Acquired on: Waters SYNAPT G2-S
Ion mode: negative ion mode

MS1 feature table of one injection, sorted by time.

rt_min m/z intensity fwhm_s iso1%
22.37 255.230 2.4e2 1 -
22.38 172.957 2.2e2 1 -
22.40 82.953 1.9e2 2 -
22.41 255.231 3.6e2 2 -
22.45 82.953 1.8e2 1 -
22.52 232.924 2.1e2 5 -
22.53 154.947 1.8e2 3 -
22.57 172.957 3.1e2 2 -
22.57 59.013 1.8e2 2 -
22.60 283.262 3.9e2 3 -
22.64 141.017 3.1e2 1 -
22.64 283.263 4.2e2 5 -
22.64 255.231 2.6e2 2 -
22.65 154.946 3.4e2 2 -
22.68 59.013 1.9e2 3 -
22.72 218.005 1.9e2 3 -
22.73 154.947 1.9e2 3 -
22.76 172.957 2.2e2 3 -
22.76 59.013 1.8e2 2 -
22.77 141.016 4.0e2 2 -
22.79 283.263 2.8e2 1 -
22.85 172.957 2.3e2 4 -
22.86 201.025 1.8e2 3 -
22.86 218.004 2.3e2 1 -
22.88 283.260 2.3e2 1 -
22.89 82.954 2.5e2 2 -
22.89 154.946 2.3e2 4 -
22.90 255.232 3.5e2 4 -
22.96 255.233 2.3e2 4 -
22.98 223.028 2.3e2 1 -
22.99 255.234 3.0e2 1 -
23.01 116.972 1.9e2 1 -
23.02 141.017 2.8e2 4 -
23.02 283.264 4.7e2 3 -
23.04 154.947 2.5e2 2 -
23.05 255.232 2.7e2 2 -
23.07 283.264 3.8e2 2 -
23.09 255.232 2.1e2 1 -
23.12 141.017 3.7e2 6 -
23.15 255.234 4.0e2 4 -
23.18 116.972 2.5e2 1 -
23.23 172.958 3.2e2 3 -
23.24 154.948 2.4e2 2 -
23.29 59.014 2.1e2 2 -
23.34 283.265 5.0e2 4 -
23.37 255.233 3.5e2 2 -
23.40 154.948 1.9e2 5 -
23.41 218.006 2.2e2 2 -
23.42 141.017 2.5e2 1 -
23.43 82.955 2.4e2 4 -
23.43 172.959 2.6e2 2 -
23.46 255.234 3.1e2 3 -
23.46 232.926 2.6e2 3 -
23.48 283.265 4.2e2 5 28
23.50 223.029 2.0e2 2 -
23.55 141.017 3.4e2 3 -
23.57 59.014 1.8e2 6 -
23.62 218.006 2.2e2 1 -
23.64 172.958 2.2e2 1 -
23.65 154.947 2.7e2 2 -
23.68 255.235 2.4e2 3 -
23.69 232.926 1.9e2 2 -
23.72 59.014 2.1e2 2 -
23.72 82.954 1.9e2 4 -
23.79 59.014 1.8e2 4 -
23.82 255.233 3.3e2 5 -
23.84 116.971 2.0e2 1 -
23.85 141.017 2.8e2 2 -
23.87 232.924 2.2e2 2 -
23.88 283.264 5.3e2 3 -
23.92 59.013 1.8e2 2 -
23.94 82.954 2.5e2 3 -
23.96 141.017 4.0e2 1 -
23.97 82.954 1.8e2 2 -
23.99 172.958 1.9e2 4 -
24.03 283.265 4.8e2 3 26
24.04 232.924 2.4e2 5 -
24.04 223.028 2.1e2 1 -
24.08 141.017 3.5e2 3 -
24.11 82.954 1.8e2 3 -
24.16 255.233 2.9e2 4 -
24.20 284.267 1.8e2 3 -
24.21 154.948 2.1e2 1 -
24.22 82.954 1.9e2 4 -
24.22 218.007 2.1e2 7 -
24.30 116.973 3.1e2 2 -
24.35 141.017 3.8e2 3 -
24.37 172.958 2.6e2 2 -
24.37 154.947 2.1e2 2 -
24.39 255.231 1.8e2 1 -
24.40 283.265 4.2e2 2 -
24.40 116.973 2.0e2 5 -
24.44 116.973 2.0e2 5 -
24.55 154.948 2.9e2 4 -
24.56 59.013 2.1e2 2 -
24.57 172.959 2.9e2 7 -
24.58 218.008 1.8e2 3 -
24.59 82.954 2.3e2 5 -
24.60 255.234 2.9e2 1 -
24.64 283.264 4.0e2 2 -
24.66 82.954 2.1e2 3 -
24.72 172.959 2.2e2 2 -
24.74 255.231 1.8e2 1 -
24.74 82.954 2.2e2 1 -
24.74 141.017 4.4e2 1 -
24.75 255.236 2.1e2 1 -
24.76 232.925 2.7e2 2 -
24.78 255.232 2.3e2 2 -
24.79 283.266 3.4e2 1 -
24.80 218.007 1.8e2 2 -
24.80 255.233 3.6e2 2 -
24.82 232.925 2.8e2 2 -
24.83 283.264 3.1e2 4 -
24.85 82.954 2.5e2 2 -
24.86 154.947 2.1e2 2 -
24.86 218.006 2.0e2 1 -
24.88 223.029 2.3e2 1 -
24.88 172.958 1.8e2 2 -
24.91 283.264 6.3e2 2 -
24.92 255.235 3.2e2 2 -
